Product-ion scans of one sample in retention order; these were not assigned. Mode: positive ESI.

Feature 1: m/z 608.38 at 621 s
n;Product m/z;I(rel)
1;503.4270;3
2;526.0215;3
3;547.2618;4
4;563.3165;3
5;564.1728;13
6;572.0458;5
7;573.2208;8
8;589.4505;4
9;590.1810;47
10;591.1777;100
11;598.7449;4
12;599.4469;7

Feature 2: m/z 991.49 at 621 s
n;Product m/z;I(rel)
1;356.1477;29
2;440.2589;21
3;483.3834;20
4;761.4969;19
5;780.0436;15
6;809.9143;17
7;820.2292;15
8;824.1589;25
9;841.2417;20
10;846.1008;31
11;915.6369;16
12;919.3224;14
13;932.7575;15
14;938.2806;22
15;954.7538;20
16;955.3755;42
17;956.3522;20
18;958.9570;36
19;969.1873;15
20;972.6321;53
21;973.1580;100
22;982.2392;12

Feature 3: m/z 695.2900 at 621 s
n;Product m/z;I(rel)
1;357.1063;4
2;540.9229;4
3;548.6144;4
4;570.4232;4
5;607.4546;7
6;613.0210;6
7;615.2071;4
8;633.3188;7
9;635.1714;6
10;640.8817;5
11;647.5274;6
12;650.0276;9
13;651.2291;18
14;655.2764;4
15;659.1335;24
16;660.1237;7
17;662.9426;4
18;663.6121;5
19;673.3330;5
20;676.2573;9
21;677.1626;100
22;678.2681;26

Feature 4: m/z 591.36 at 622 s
n;Product m/z;I(rel)
1;176.8823;8
2;221.1297;6
3;264.9972;6
4;309.1446;7
5;327.3196;6
6;353.1202;7
7;440.9385;7
8;459.3701;5
9;503.1575;17
10;510.4068;4
11;517.1661;5
12;529.2207;14
13;530.1663;9
14;545.1795;11
15;547.2465;38
16;548.2686;5
17;554.9991;12
18;556.1235;9
19;573.1039;100
20;574.0783;38
21;582.1439;7
22;582.6561;4

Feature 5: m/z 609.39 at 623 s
n;Product m/z;I(rel)
1;548.3839;5
2;565.3608;5
3;573.1126;5
4;591.1204;65
5;591.6365;15
6;592.2437;100
7;599.8963;4

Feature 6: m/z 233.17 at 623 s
n;Product m/z;I(rel)
1;174.0898;25
2;175.0269;100
3;215.0712;11

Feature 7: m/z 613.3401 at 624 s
n;Product m/z;I(rel)
1;541.4114;8
2;549.1538;6
3;551.0205;7
4;553.2861;6
5;559.1184;5
6;567.3331;7
7;568.0999;7
8;569.2114;24
9;570.2183;11
10;571.6492;8
11;577.0529;20
12;578.1213;8
13;583.2473;5
14;594.2668;6
15;595.1574;100
16;596.1011;41
17;597.2681;7
18;603.8263;7

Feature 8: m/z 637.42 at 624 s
n;Product m/z;I(rel)
1;221.1781;8
2;265.0999;4
3;309.2794;5
4;440.7171;4
5;551.1363;4
6;573.1660;4
7;574.2523;5
8;575.1958;5
9;576.3455;7
10;583.2422;4
11;591.1918;67
12;592.2156;100
13;593.1827;21
14;594.4393;6
15;601.0873;6
16;601.9146;6
17;605.1631;4
18;619.0154;81
19;619.5495;16
20;620.1713;30
21;628.2767;9
22;629.1081;4

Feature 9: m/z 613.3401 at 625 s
n;Product m/z;I(rel)
1;460.0732;4
2;497.2635;4
3;513.2302;4
4;532.2429;5
5;551.4071;4
6;552.2748;10
7;553.3503;13
8;555.1873;4
9;560.1475;10
10;560.8657;5
11;568.9652;8
12;570.2961;23
13;571.2624;13
14;578.0629;29
15;578.9838;9
16;582.4343;7
17;587.9363;4
18;592.1851;11
19;595.3224;5
20;596.1958;100
21;597.1928;40
22;605.4891;15

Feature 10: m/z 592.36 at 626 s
n;Product m/z;I(rel)
1;177.0202;11
2;221.0702;6
3;309.1022;11
4;353.0544;8
5;486.1574;6
6;503.3105;7
7;504.2239;7
8;521.1380;5
9;530.1703;9
10;531.2817;10
11;537.8689;5
12;546.2770;8
13;547.2100;26
14;548.2012;30
15;549.2571;17
16;556.1823;20
17;557.0067;23
18;560.0806;6
19;564.9579;6
20;574.0729;100
21;574.7538;15
22;575.2711;47

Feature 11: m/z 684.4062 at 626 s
n;Product m/z;I(rel)
1;227.1897;10
2;454.4118;9
3;570.2596;30
4;640.3269;13
5;648.1858;12
6;649.2603;4
7;665.7624;4
8;666.3026;100
9;667.2404;13

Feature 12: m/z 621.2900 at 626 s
n;Product m/z;I(rel)
1;245.0025;6
2;257.0531;6
3;259.1653;4
4;304.1077;9
5;305.1716;9
6;318.3747;5
7;319.3019;6
8;426.2245;40
9;427.2616;6
10;500.2471;9
11;501.2574;4
12;559.2909;16
13;560.1978;7
14;567.2861;4
15;575.1355;5
16;577.2496;8
17;578.4242;4
18;585.1909;17
19;586.2897;6
20;589.1537;5
21;603.2158;100
22;604.2180;24

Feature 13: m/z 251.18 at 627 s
n;Product m/z;I(rel)
1;110.9710;33
2;116.9158;30
3;134.9526;5
4;152.1979;4
5;163.0225;6
6;174.9946;24
7;191.1911;6
8;194.0668;3
9;195.0585;5
10;205.1328;16
11;207.1031;6
12;215.2303;6
13;223.0141;4
14;232.0111;6
15;233.0718;100
16;234.0806;13

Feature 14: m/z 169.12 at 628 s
n;Product m/z;I(rel)
1;109.0642;13
2;110.9510;100
3;123.0344;4
4;127.0044;10
5;141.0690;3
6;150.9534;25
7;151.9353;4

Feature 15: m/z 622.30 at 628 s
n;Product m/z;I(rel)
1;301.1458;5
2;304.2484;7
3;305.0747;9
4;426.2281;24
5;427.2265;19
6;500.1624;8
7;501.3260;6
8;542.1351;5
9;549.2414;7
10;558.9927;8
11;560.1995;19
12;561.2629;10
13;568.2518;6
14;577.2115;5
15;578.3260;17
16;585.4066;9
17;586.2263;18
18;603.4828;24
19;604.3097;100
20;605.3013;42
21;612.6489;8
22;613.2663;8

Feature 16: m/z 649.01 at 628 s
n;Product m/z;I(rel)
1;352.2962;4
2;477.3294;4
3;484.0729;4
4;568.1439;7
5;569.1760;5
6;586.1539;6
7;587.2780;6
8;590.0029;6
9;595.0502;5
10;602.2302;4
11;603.2579;4
12;604.3945;20
13;605.2654;17
14;612.3750;7
15;613.1994;12
16;618.3228;3
17;620.1803;6
18;630.1882;86
19;631.1237;100
20;632.0617;11
21;639.2197;8
22;640.2823;6

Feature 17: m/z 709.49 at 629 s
n;Product m/z;I(rel)
1;455.3484;4
2;460.4402;4
3;484.2573;6
4;503.1798;4
5;619.2954;5
6;626.8193;5
7;629.3429;10
8;647.3303;7
9;663.1254;10
10;665.1012;22
11;666.1320;8
12;669.7822;7
13;673.1082;20
14;674.4033;5
15;677.1513;5
16;678.1157;4
17;690.4048;4
18;691.2142;100
19;692.1320;40
20;693.2493;6
21;699.8378;8
22;700.6528;7

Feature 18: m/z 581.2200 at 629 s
n;Product m/z;I(rel)
1;463.2680;5
2;491.2903;4
3;518.1211;5
4;519.2786;12
5;520.1859;4
6;524.7214;4
7;534.2424;4
8;535.1478;13
9;536.4779;22
10;537.2292;15
11;538.1953;9
12;544.9957;22
13;546.2384;6
14;549.2590;4
15;551.9622;4
16;558.7994;5
17;562.1921;30
18;563.1463;100
19;564.0249;19
20;571.4626;5
21;572.2350;6
22;572.8074;6

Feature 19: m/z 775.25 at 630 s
n;Product m/z;I(rel)
1;409.4807;5
2;552.1454;4
3;629.1518;7
4;656.3629;4
5;671.1418;4
6;682.5576;5
7;693.3746;6
8;703.2945;6
9;713.3729;6
10;715.4595;5
11;721.2813;4
12;730.3619;4
13;731.4141;13
14;735.0712;7
15;739.3112;16
16;744.2448;6
17;748.3974;4
18;756.3562;22
19;757.1641;100
20;758.0830;10
21;758.6922;5
22;763.3256;5

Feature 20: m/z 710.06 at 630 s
n;Product m/z;I(rel)
1;478.0411;7
2;535.2742;6
3;603.4216;7
4;620.1818;5
5;636.4496;6
6;647.3723;8
7;648.0840;6
8;655.2485;6
9;663.0132;5
10;664.2249;6
11;665.2381;19
12;665.9494;13
13;666.5118;7
14;673.0676;8
15;673.8083;13
16;674.4625;20
17;677.0966;11
18;678.3507;5
19;691.2425;91
20;692.1759;100
21;693.1686;6
22;701.3345;6

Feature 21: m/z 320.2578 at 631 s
n;Product m/z;I(rel)
1;112.0753;7
2;120.9761;7
3;123.9460;6
4;125.9492;6
5;137.1514;4
6;149.0107;7
7;161.1298;5
8;163.0154;5
9;164.0840;5
10;175.1670;5
11;192.1574;10
12;215.1478;7
13;243.2960;5
14;258.2120;6
15;260.1422;7
16;262.1459;6
17;274.2128;11
18;276.2805;22
19;278.0813;4
20;284.1042;7
21;302.0690;100
22;302.9708;18

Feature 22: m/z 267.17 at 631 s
n;Product m/z;I(rel)
1;126.9331;67
2;165.9382;4
3;168.0907;3
4;206.0630;8
5;221.1508;15
6;223.2312;4
7;225.1027;5
8;231.0604;8
9;238.1803;4
10;239.0936;4
11;249.1077;100

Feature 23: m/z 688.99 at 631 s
n;Product m/z;I(rel)
1;379.2783;5
2;573.3097;5
3;581.7542;8
4;590.4032;5
5;599.4301;6
6;617.2881;5
7;623.4344;5
8;625.3682;6
9;626.2277;18
10;627.1298;18
11;642.0712;8
12;644.3932;14
13;645.2047;19
14;652.0859;14
15;653.1155;22
16;656.8499;13
17;657.7047;7
18;670.1369;98
19;671.1395;100
20;672.1494;12
21;679.1912;5
22;679.7241;6

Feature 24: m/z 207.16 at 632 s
n;Product m/z;I(rel)
1;72.9668;16
2;119.0692;6
3;130.9084;65
4;132.9977;6
5;134.9356;5
6;144.9269;4
7;147.0576;10
8;149.0376;21
9;151.1575;5
10;160.9883;19
11;163.0422;15
12;164.0597;11
13;164.9956;25
14;178.9370;23
15;189.0301;100
16;189.9922;15

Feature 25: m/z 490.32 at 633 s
n;Product m/z;I(rel)
1;278.0769;4
2;408.3057;3
3;416.3831;3
4;428.3645;3
5;431.7356;4
6;444.1897;6
7;445.2124;7
8;446.1721;14
9;447.3210;13
10;454.0506;15
11;455.0331;11
12;458.1344;6
13;459.1126;3
14;471.2277;5
15;472.1752;80
16;473.1105;100
17;480.9268;5

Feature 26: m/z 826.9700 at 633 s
n;Product m/z;I(rel)
1;471.2983;3
2;529.3198;4
3;593.0409;5
4;601.8704;5
5;680.6407;5
6;692.8460;3
7;745.3245;5
8;754.8198;4
9;764.1119;8
10;765.3318;6
11;782.1699;20
12;783.3468;9
13;789.6392;4
14;791.3560;13
15;795.2612;8
16;808.2086;100
17;809.1648;43
18;810.0561;8
19;814.5814;3
20;817.3969;6

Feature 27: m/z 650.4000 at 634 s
n;Product m/z;I(rel)
1;568.8430;4
2;570.2824;3
3;588.2896;6
4;589.3555;4
5;591.2435;4
6;600.3834;4
7;605.1989;12
8;606.1566;14
9;610.4315;4
10;614.1678;12
11;615.3271;4
12;618.2619;6
13;631.2561;5
14;632.2327;100
15;633.1793;24
16;634.1445;4
17;640.7019;10
18;641.4990;8

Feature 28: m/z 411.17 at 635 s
n;Product m/z;I(rel)
1;287.2510;4
2;323.1228;5
3;338.2510;4
4;339.1607;3
5;349.1966;3
6;350.1001;3
7;351.1028;5
8;352.2075;5
9;364.9996;16
10;366.0535;6
11;367.2148;15
12;374.9756;13
13;375.6767;4
14;379.1161;4
15;383.1771;6
16;388.9829;4
17;392.2565;23
18;393.1129;100
19;394.0427;16
20;411.1694;8

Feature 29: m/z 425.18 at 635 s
n;Product m/z;I(rel)
1;345.1451;3
2;350.2413;4
3;361.0894;8
4;363.1499;6
5;364.0910;3
6;365.1069;6
7;379.1363;17
8;380.2711;6
9;381.1135;16
10;382.1359;5
11;388.2462;3
12;389.1062;23
13;392.9516;3
14;394.1452;3
15;397.2036;4
16;406.2248;29
17;407.2000;100
18;408.1619;20
19;415.4821;4
20;416.3472;9

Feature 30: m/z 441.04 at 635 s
n;Product m/z;I(rel)
1;294.2283;3
2;377.1075;7
3;378.1468;10
4;379.2292;8
5;381.0970;4
6;386.2466;3
7;387.2010;6
8;394.0092;8
9;395.0056;10
10;396.1992;13
11;397.1976;18
12;404.0342;12
13;405.1152;20
14;408.0177;7
15;409.0349;6
16;422.2465;70
17;423.0930;100
18;424.1239;13
19;431.4365;6

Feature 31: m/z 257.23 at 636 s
n;Product m/z;I(rel)
1;114.9276;3
2;197.1782;18
3;198.1431;12
4;215.1568;7
5;228.9957;5
6;238.9706;19
7;240.1763;100

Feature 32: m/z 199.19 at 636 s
n;Product m/z;I(rel)
1;68.9732;4
2;83.0292;11
3;83.8897;7
4;96.9911;9
5;111.0044;6
6;114.9445;6
7;120.9577;12
8;121.9597;10
9;124.9993;5
10;126.0297;5
11;128.9769;5
12;138.9906;13
13;142.9562;5
14;153.0779;9
15;155.1171;5
16;156.9718;17
17;157.9516;48
18;163.1584;9
19;167.0316;12
20;171.0224;22
21;181.0101;100
22;182.0024;7

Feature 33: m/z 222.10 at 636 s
n;Product m/z;I(rel)
1;87.9744;12
2;98.0079;6
3;101.9846;7
4;116.0264;9
5;129.9481;17
6;144.0897;5
7;148.0187;62
8;162.0331;6
9;163.9193;3
10;176.1043;5
11;177.9663;3
12;179.9318;7
13;194.0356;3
14;203.1027;4
15;204.0665;100
16;205.0174;5
17;222.1002;24

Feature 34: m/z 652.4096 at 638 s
n;Product m/z;I(rel)
1;590.2905;3
2;607.9821;5
3;616.1801;4
4;617.0144;3
5;634.1668;31
6;635.1962;100
7;643.1045;4

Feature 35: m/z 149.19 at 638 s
n;Product m/z;I(rel)
1;93.0023;5
2;104.0624;16
3;104.9459;6
4;105.9979;7
5;107.0100;36
6;107.9309;22
7;111.0566;10
8;120.9707;100
9;127.9048;10
10;133.9166;11

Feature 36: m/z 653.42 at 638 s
n;Product m/z;I(rel)
1;309.1213;3
2;503.2848;5
3;547.4092;3
4;591.0658;7
5;592.0786;4
6;609.2160;7
7;617.1436;8
8;618.0582;3
9;621.2629;5
10;635.2012;100
11;636.1883;96

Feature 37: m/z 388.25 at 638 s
n;Product m/z;I(rel)
1;204.1446;32
2;225.2643;3
3;267.2000;5
4;272.2971;3
5;324.1670;5
6;325.0567;6
7;326.2195;7
8;342.0753;13
9;343.1623;6
10;344.1729;22
11;352.1209;8
12;353.1096;6
13;356.0753;10
14;357.2488;4
15;358.1549;5
16;360.2272;7
17;370.1475;100
18;371.2180;27
19;372.2184;3
20;379.2233;4

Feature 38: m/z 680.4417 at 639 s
n;Product m/z;I(rel)
1;265.0530;5
2;308.9482;5
3;397.1164;6
4;534.1790;3
5;547.2157;4
6;591.3203;6
7;616.1207;4
8;617.1456;3
9;618.2716;6
10;635.2195;100
11;635.7718;3
12;636.4445;12
13;637.4614;4
14;644.1101;12
15;645.0331;6
16;649.5957;5
17;662.2207;60
18;663.2202;16

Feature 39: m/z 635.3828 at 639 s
n;Product m/z;I(rel)
1;221.0629;14
2;265.0058;7
3;308.7445;8
4;309.2586;5
5;352.8027;6
6;397.2688;6
7;501.4028;5
8;503.2127;8
9;547.3380;13
10;555.2966;6
11;556.3228;7
12;573.1442;16
13;574.1038;5
14;575.0537;7
15;591.3464;36
16;599.1804;13
17;600.0538;7
18;603.2503;6
19;612.8340;5
20;616.6840;17
21;617.1971;100
22;618.1837;39

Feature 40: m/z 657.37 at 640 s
n;Product m/z;I(rel)
1;400.1655;1
2;543.1268;1
3;576.0759;1
4;577.1402;1
5;592.9385;1
6;595.4139;2
7;596.2232;1
8;603.2983;1
9;612.1378;1
10;613.2614;5
11;614.2775;3
12;618.1559;1
13;621.2610;2
14;626.1249;1
15;630.0981;1
16;638.1515;1
17;639.1906;18
18;640.2842;5
19;648.2546;1
20;657.3630;100

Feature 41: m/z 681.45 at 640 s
n;Product m/z;I(rel)
1;265.1958;4
2;309.0636;6
3;397.2339;5
4;441.1246;3
5;591.1909;7
6;592.2705;4
7;635.2997;100
8;636.2500;32
9;637.2259;8
10;638.2909;6
11;645.2479;6
12;649.2396;3
13;663.1536;26
14;664.1380;17
15;671.7192;6

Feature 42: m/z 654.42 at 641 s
n;Product m/z;I(rel)
1;610.2250;7
2;611.2233;4
3;618.2740;7
4;636.2366;100
5;637.2830;70
6;644.6884;5
7;645.6180;4

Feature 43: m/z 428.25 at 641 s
n;Product m/z;I(rel)
1;366.2573;3
2;382.2578;5
3;384.1898;6
4;392.0754;9
5;393.0998;29
6;410.1078;41
7;411.0922;100

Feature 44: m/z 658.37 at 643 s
n;Product m/z;I(rel)
1;481.3753;4
2;501.2048;4
3;540.3828;4
4;560.4999;4
5;576.0151;4
6;576.9773;6
7;596.2950;8
8;605.0693;6
9;611.9064;7
10;613.2100;4
11;614.2737;23
12;615.2831;4
13;622.2208;10
14;623.0842;6
15;626.0354;5
16;629.8523;4
17;635.7733;7
18;639.4473;6
19;640.1484;100
20;641.1763;40
21;649.2253;5
22;656.7596;10

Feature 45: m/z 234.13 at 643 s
n;Product m/z;I(rel)
1;174.1455;6
2;190.0909;7
3;192.0566;7
4;206.0325;4
5;216.0379;44
6;217.0913;100
7;234.1308;23

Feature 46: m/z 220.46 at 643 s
n;Product m/z;I(rel)
1;123.0378;5
2;137.0675;6
3;159.9461;17
4;161.1386;9
5;162.0779;7
6;164.0397;5
7;174.1423;22
8;175.0863;16
9;175.9897;9
10;177.0257;17
11;178.0376;23
12;179.0729;22
13;185.2297;5
14;188.0190;4
15;188.9141;6
16;191.0701;4
17;192.2258;27
18;193.0593;15
19;202.0725;100
20;203.0294;53
21;204.2131;11
22;204.9844;9

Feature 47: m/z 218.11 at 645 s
n;Product m/z;I(rel)
1;82.9315;7
2;110.8443;8
3;111.9228;9
4;125.9631;4
5;128.9558;5
6;134.9939;3
7;138.1351;4
8;154.9973;66
9;156.0686;75
10;168.0686;34
11;172.0188;10
12;173.0544;26
13;174.0636;100
14;175.0807;5
15;176.0869;7
16;176.9167;4
17;182.0699;4
18;185.9691;11
19;190.0390;18
20;199.0294;25
21;200.0062;90
22;201.0325;7

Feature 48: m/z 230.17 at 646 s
n;Product m/z;I(rel)
1;130.0083;4
2;143.9143;4
3;148.0076;8
4;169.8706;6
5;172.0969;6
6;174.0874;16
7;182.0212;4
8;183.9483;8
9;185.0126;6
10;186.0570;13
11;187.0828;13
12;188.0499;21
13;188.9935;9
14;193.9123;5
15;194.9334;8
16;198.1604;12
17;202.0782;62
18;210.1458;5
19;212.0460;100
20;213.0946;80
21;215.1620;29

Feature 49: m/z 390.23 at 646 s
n;Product m/z;I(rel)
1;202.0956;4
2;220.1217;24
3;267.2243;4
4;328.2349;8
5;330.2150;10
6;344.0963;13
7;345.0885;4
8;346.2303;100
9;347.2676;7
10;354.0439;11
11;358.0396;4
12;362.1857;4
13;372.1463;74
14;373.0728;11

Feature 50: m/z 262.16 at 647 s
n;Product m/z;I(rel)
1;188.0595;7
2;200.1884;5
3;202.0348;7
4;204.1785;5
5;206.0594;7
6;216.0984;24
7;217.0056;8
8;218.0632;9
9;218.9960;11
10;220.0185;31
11;226.0840;4
12;233.1114;5
13;233.9680;10
14;235.1313;4
15;244.0767;100
16;245.0419;17

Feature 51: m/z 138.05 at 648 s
n;Product m/z;I(rel)
1;95.9497;100
2;96.8950;23
3;109.8727;35
4;111.0785;5
5;120.0044;64
6;120.9281;17

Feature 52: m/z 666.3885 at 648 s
n;Product m/z;I(rel)
1;278.9672;4
2;366.9706;4
3;543.0885;4
4;604.3501;4
5;605.2558;4
6;621.3315;5
7;622.3275;10
8;623.5054;4
9;630.2012;7
10;631.2861;17
11;633.9809;4
12;648.2332;70
13;649.1793;100
14;657.0376;5

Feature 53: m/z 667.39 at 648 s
n;Product m/z;I(rel)
1;235.0462;6
2;596.7452;3
3;605.2547;9
4;622.2258;4
5;623.0566;11
6;624.3221;6
7;631.0408;7
8;632.2075;12
9;635.2526;4
10;648.4033;4
11;649.1420;100
12;650.1653;47
13;657.7153;6

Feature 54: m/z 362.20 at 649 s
n;Product m/z;I(rel)
1;205.0122;4
2;206.0575;31
3;207.1450;4
4;272.1871;5
5;288.1436;4
6;290.2068;4
7;300.2741;6
8;301.1840;6
9;302.1472;7
10;316.1228;67
11;317.1972;14
12;318.0703;17
13;319.0052;6
14;325.9703;6
15;327.0197;6
16;330.0262;7
17;330.9507;5
18;334.1776;22
19;343.1763;19
20;344.1079;100
21;345.0758;33
22;352.7171;5

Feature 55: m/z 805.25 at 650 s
n;Product m/z;I(rel)
1;282.0192;6
2;354.2826;6
3;366.3441;4
4;533.9494;5
5;629.1922;5
6;659.2490;6
7;663.1176;10
8;675.4597;9
9;705.3709;4
10;731.3928;6
11;743.1680;11
12;744.3376;4
13;751.9796;8
14;760.4032;18
15;761.5482;10
16;762.2548;6
17;768.8049;11
18;785.3129;4
19;786.4376;22
20;787.1021;100
21;787.7862;40
22;795.7933;6

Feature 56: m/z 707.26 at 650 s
n;Product m/z;I(rel)
1;381.8332;6
2;432.0405;4
3;449.2725;7
4;576.5437;6
5;588.3732;4
6;625.2748;5
7;627.1862;5
8;645.0413;6
9;653.0313;10
10;662.2299;4
11;662.7589;4
12;663.3564;37
13;664.2391;5
14;670.9554;22
15;671.5266;4
16;672.2511;8
17;675.3944;4
18;688.1426;14
19;689.1176;100
20;690.1899;25
21;697.5451;4
22;698.5779;6

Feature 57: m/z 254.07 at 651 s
n;Product m/z;I(rel)
1;87.9581;17
2;102.0093;21
3;114.1021;4
4;114.9853;7
5;115.9892;10
6;129.9462;12
7;148.0155;28
8;162.0146;25
9;170.0134;8
10;180.0257;29
11;185.9521;4
12;193.0537;6
13;207.1668;10
14;208.2094;11
15;212.2007;9
16;217.0637;5
17;218.2260;10
18;222.0539;20
19;225.1803;7
20;235.1366;27
21;236.0133;100
22;237.0887;8

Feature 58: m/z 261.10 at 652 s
n;Product m/z;I(rel)
1;156.0431;26
2;157.1285;6
3;187.1418;4
4;189.1675;4
5;199.1552;4
6;201.0885;7
7;202.8676;5
8;204.9689;4
9;214.0447;4
10;215.1721;12
11;215.9877;5
12;217.0240;8
13;218.0576;15
14;218.9438;100
15;224.2008;5
16;230.1446;4
17;232.2041;7
18;233.1792;10
19;242.1416;24
20;243.0355;68
21;244.0201;17
22;261.1028;20

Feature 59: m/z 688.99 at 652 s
n;Product m/z;I(rel)
1;402.0345;5
2;560.0154;4
3;572.4615;5
4;608.3934;8
5;625.0020;4
6;626.4329;5
7;627.3936;4
8;631.1698;5
9;634.2614;6
10;635.2968;5
11;642.2666;5
12;643.1294;7
13;644.1853;24
14;644.8420;7
15;645.3585;14
16;652.2990;14
17;653.1542;35
18;656.2584;5
19;658.2429;5
20;661.2639;8
21;670.2552;100
22;671.2280;63

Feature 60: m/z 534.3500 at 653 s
n;Product m/z;I(rel)
1;234.1273;4
2;455.3247;4
3;470.8214;4
4;472.1003;5
5;472.9957;9
6;474.1951;4
7;480.0912;6
8;488.2976;4
9;489.1948;8
10;490.2298;16
11;491.1858;4
12;498.2609;11
13;499.0151;11
14;502.1606;15
15;503.1107;4
16;506.2854;5
17;507.5177;4
18;516.0699;92
19;517.1144;100
20;517.7477;4
21;524.4750;5
22;525.2248;7

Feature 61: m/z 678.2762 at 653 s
n;Product m/z;I(rel)
1;518.0539;6
2;576.1770;5
3;596.2941;6
4;598.3311;8
5;600.1085;6
6;600.9259;5
7;614.1925;7
8;616.2372;12
9;632.0453;7
10;632.9814;8
11;634.3416;21
12;640.9357;5
13;641.6314;20
14;642.1799;41
15;642.9985;13
16;646.2650;18
17;649.9601;8
18;659.0728;39
19;659.9133;100
20;660.4856;44
21;661.3635;18
22;669.0021;9

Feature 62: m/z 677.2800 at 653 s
n;Product m/z;I(rel)
1;512.1713;3
2;574.8936;3
3;578.1852;4
4;613.1339;6
5;614.3650;6
6;615.3143;7
7;616.3442;6
8;618.2037;3
9;623.1390;5
10;630.1752;7
11;631.3236;6
12;632.1164;11
13;633.1397;21
14;634.2727;8
15;640.1296;4
16;641.0839;63
17;645.2792;3
18;658.2248;27
19;659.1110;100
20;660.0829;21
21;667.7047;3
22;668.2353;3

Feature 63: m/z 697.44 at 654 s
n;Product m/z;I(rel)
1;635.1588;4
2;636.3316;5
3;643.0760;3
4;653.3258;3
5;661.0848;7
6;662.0163;5
7;679.1929;53
8;680.2186;100
9;688.2308;4

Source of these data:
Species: Ircinia campana
Instrument: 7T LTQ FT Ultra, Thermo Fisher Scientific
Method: reverse phase LC, positive ESI, FT-ICR
Treatment: exhalent seawater
Material: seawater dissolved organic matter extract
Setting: near-shore hard bottom reef
Data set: MetaboLights MTBLS281 - GNPS Sponge exhalent seawater contains a unique chemical profile of dissolved organic matter
Tags: Coral reef sea water
MassIVE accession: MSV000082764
